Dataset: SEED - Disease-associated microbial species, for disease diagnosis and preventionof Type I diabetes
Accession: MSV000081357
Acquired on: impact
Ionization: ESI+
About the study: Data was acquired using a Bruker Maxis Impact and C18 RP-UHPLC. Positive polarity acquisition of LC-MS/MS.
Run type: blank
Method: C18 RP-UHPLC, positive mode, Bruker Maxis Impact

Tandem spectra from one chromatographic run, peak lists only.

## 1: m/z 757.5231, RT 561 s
<pre>
158.964,0.055
226.952,0.086
757.521,1.000
</pre>

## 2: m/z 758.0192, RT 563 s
<pre>
216.924,0.114
226.954,0.150
758.025,1.000
</pre>

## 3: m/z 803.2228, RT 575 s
<pre>
226.953,0.041
466.865,0.043
803.224,1.000
</pre>

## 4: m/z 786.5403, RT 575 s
<pre>
158.965,0.047
226.952,0.053
243.942,0.051
398.881,0.053
420.849,0.055
466.864,0.099
490.823,0.120
534.855,0.044
540.791,0.075
558.802,0.104
602.830,0.051
783.875,0.113
784.205,0.048
786.543,1.000
</pre>

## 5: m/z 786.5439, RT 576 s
<pre>
226.956,0.055
330.884,0.073
398.878,0.069
420.859,0.073
466.861,0.052
534.862,0.090
540.796,0.067
558.805,0.077
608.765,0.042
648.770,0.049
783.555,0.057
783.875,0.116
784.218,0.045
786.542,1.000
</pre>

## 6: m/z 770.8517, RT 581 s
<pre>
90.977,0.048
158.965,0.130
226.951,1.000
294.937,0.059
362.930,0.183
430.917,0.196
480.842,0.048
</pre>

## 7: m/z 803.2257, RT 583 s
<pre>
90.977,0.038
186.125,0.031
226.952,0.097
233.175,0.029
362.927,0.032
597.770,0.026
801.493,0.027
803.226,1.000
</pre>

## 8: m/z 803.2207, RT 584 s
<pre>
90.975,0.046
117.091,0.041
158.963,0.058
226.951,0.078
265.964,0.042
803.223,1.000
</pre>

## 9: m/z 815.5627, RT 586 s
<pre>
158.966,0.065
226.954,0.050
522.786,0.044
588.784,0.049
815.564,1.000
</pre>

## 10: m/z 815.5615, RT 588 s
<pre>
814.563,0.104
815.055,0.042
815.567,1.000
</pre>

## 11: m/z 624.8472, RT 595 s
<pre>
216.923,0.059
226.952,0.108
540.006,0.135
621.425,0.041
622.031,1.000
623.034,0.152
</pre>

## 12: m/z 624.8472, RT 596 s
<pre>
158.965,0.050
216.922,0.058
226.952,0.151
477.991,0.060
540.003,0.119
621.415,0.047
622.030,1.000
623.034,0.205
</pre>

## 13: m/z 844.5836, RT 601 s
<pre>
226.951,0.145
480.828,0.051
548.809,0.107
566.828,0.074
616.793,0.102
822.579,0.057
844.585,1.000
</pre>

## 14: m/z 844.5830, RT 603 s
<pre>
216.926,0.051
226.953,0.136
548.793,0.065
588.788,0.056
822.227,0.137
822.581,0.093
844.586,1.000
</pre>

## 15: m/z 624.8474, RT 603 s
<pre>
158.965,0.061
216.923,0.058
226.951,0.155
477.989,0.050
540.008,0.090
621.419,0.057
622.029,1.000
622.422,0.050
623.035,0.142
</pre>

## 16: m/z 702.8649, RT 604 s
<pre>
90.976,0.074
158.965,0.239
226.952,1.000
294.937,0.065
362.929,0.143
430.914,0.074
</pre>

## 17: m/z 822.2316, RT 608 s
<pre>
158.962,0.101
226.950,0.187
802.906,0.184
803.224,0.192
803.564,0.154
822.232,1.000
</pre>

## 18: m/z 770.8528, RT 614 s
<pre>
90.976,0.050
158.965,0.162
226.952,1.000
294.939,0.074
362.926,0.199
430.916,0.113
</pre>

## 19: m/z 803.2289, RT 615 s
<pre>
90.973,0.053
158.963,0.093
216.925,0.050
226.952,0.447
265.961,0.069
398.881,0.061
803.224,1.000
</pre>

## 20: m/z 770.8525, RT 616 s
<pre>
90.978,0.052
158.965,0.134
226.952,1.000
227.955,0.051
265.962,0.041
294.939,0.091
362.927,0.197
430.913,0.144
498.897,0.043
</pre>

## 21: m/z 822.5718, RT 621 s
<pre>
158.965,0.037
226.951,0.174
265.965,0.047
802.888,0.047
822.569,1.000
</pre>

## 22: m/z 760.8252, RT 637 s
<pre>
90.978,0.071
129.986,0.066
158.963,0.252
200.953,0.062
216.922,0.247
218.920,0.114
226.951,1.000
227.959,0.067
265.963,0.210
284.908,0.053
294.942,0.089
352.895,0.229
362.925,0.092
420.887,0.176
430.906,0.052
757.531,0.051
758.192,0.061
758.855,0.085
</pre>

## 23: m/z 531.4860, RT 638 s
<pre>
90.978,0.105
129.988,0.056
158.966,0.384
226.952,0.132
531.487,1.000
</pre>

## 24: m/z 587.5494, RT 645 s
<pre>
90.978,0.062
158.965,0.135
216.920,0.038
226.952,0.063
265.961,0.045
587.551,1.000
</pre>

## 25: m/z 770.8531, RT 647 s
<pre>
90.978,0.078
158.964,0.229
226.952,1.000
294.939,0.077
362.927,0.242
430.915,0.126
</pre>

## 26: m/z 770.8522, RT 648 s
<pre>
90.977,0.046
158.965,0.164
226.952,1.000
227.953,0.052
294.943,0.084
362.928,0.190
430.915,0.112
</pre>

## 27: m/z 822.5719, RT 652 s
<pre>
158.968,0.024
226.953,0.118
265.966,0.025
822.573,1.000
</pre>

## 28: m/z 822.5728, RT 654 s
<pre>
158.965,0.046
226.950,0.083
265.963,0.034
505.875,0.017
822.572,1.000
</pre>

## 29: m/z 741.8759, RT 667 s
<pre>
90.978,0.105
129.987,0.164
158.963,0.288
197.973,0.078
200.955,0.148
226.952,0.941
227.954,0.049
265.963,1.000
266.972,0.064
268.964,0.071
294.938,0.056
333.945,0.062
336.926,0.045
362.929,0.107
401.938,0.091
430.918,0.081
469.931,0.112
507.420,0.045
</pre>

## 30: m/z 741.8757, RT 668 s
<pre>
90.977,0.118
129.988,0.226
158.964,0.153
197.975,0.170
200.952,0.096
226.952,0.713
227.956,0.063
265.962,1.000
266.965,0.101
294.934,0.050
333.946,0.090
336.928,0.053
362.928,0.116
401.934,0.132
469.923,0.044
</pre>

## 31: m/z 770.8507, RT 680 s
<pre>
90.978,0.049
158.965,0.148
226.951,1.000
294.939,0.072
362.925,0.228
430.912,0.133
</pre>

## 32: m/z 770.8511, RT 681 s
<pre>
158.964,0.146
226.951,1.000
294.940,0.073
362.926,0.215
430.916,0.145
</pre>

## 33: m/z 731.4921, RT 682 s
<pre>
69.046,0.325
90.977,0.063
129.987,0.049
158.964,0.216
216.922,0.087
226.951,0.352
256.962,0.044
265.966,0.101
294.945,0.081
551.327,0.078
607.397,0.049
686.441,0.264
687.447,1.000
688.395,0.052
688.448,0.188
689.442,0.045
729.389,0.048
729.464,0.094
</pre>

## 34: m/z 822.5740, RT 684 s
<pre>
158.962,0.062
226.951,0.285
265.964,0.136
362.931,0.054
685.451,0.058
822.572,1.000
</pre>

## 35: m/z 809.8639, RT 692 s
<pre>
90.978,0.083
129.987,0.089
158.964,0.173
197.973,0.087
226.952,1.000
227.954,0.049
265.964,0.864
266.966,0.084
294.939,0.054
333.953,0.088
362.926,0.229
401.937,0.240
430.919,0.109
469.922,0.118
783.885,0.051
</pre>

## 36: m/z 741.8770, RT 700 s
<pre>
90.977,0.064
129.988,0.197
158.965,0.120
197.974,0.079
200.953,0.058
226.953,0.875
265.962,1.000
266.966,0.054
294.942,0.050
333.958,0.053
362.930,0.102
401.938,0.152
430.912,0.071
469.928,0.052
739.842,0.052
</pre>

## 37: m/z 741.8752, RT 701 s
<pre>
90.977,0.074
129.988,0.194
158.965,0.222
197.976,0.135
200.952,0.041
226.918,0.053
226.951,0.660
265.962,1.000
266.968,0.075
294.941,0.054
333.951,0.066
336.932,0.050
362.929,0.101
401.938,0.106
</pre>

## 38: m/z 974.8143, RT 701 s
<pre>
158.963,0.119
226.952,1.000
265.961,0.044
294.936,0.148
362.927,0.791
430.914,0.896
431.916,0.133
498.902,0.226
499.915,0.055
566.885,0.283
634.882,0.158
702.861,0.079
</pre>

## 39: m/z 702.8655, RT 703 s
<pre>
90.978,0.053
158.965,0.174
226.952,1.000
294.940,0.058
362.927,0.112
430.912,0.049
</pre>

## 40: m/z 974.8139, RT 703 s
<pre>
90.978,0.040
158.964,0.078
226.951,0.750
227.959,0.063
265.964,0.042
294.938,0.131
362.926,0.644
363.934,0.040
430.915,1.000
431.923,0.070
498.903,0.267
566.887,0.181
634.880,0.138
702.866,0.077
</pre>
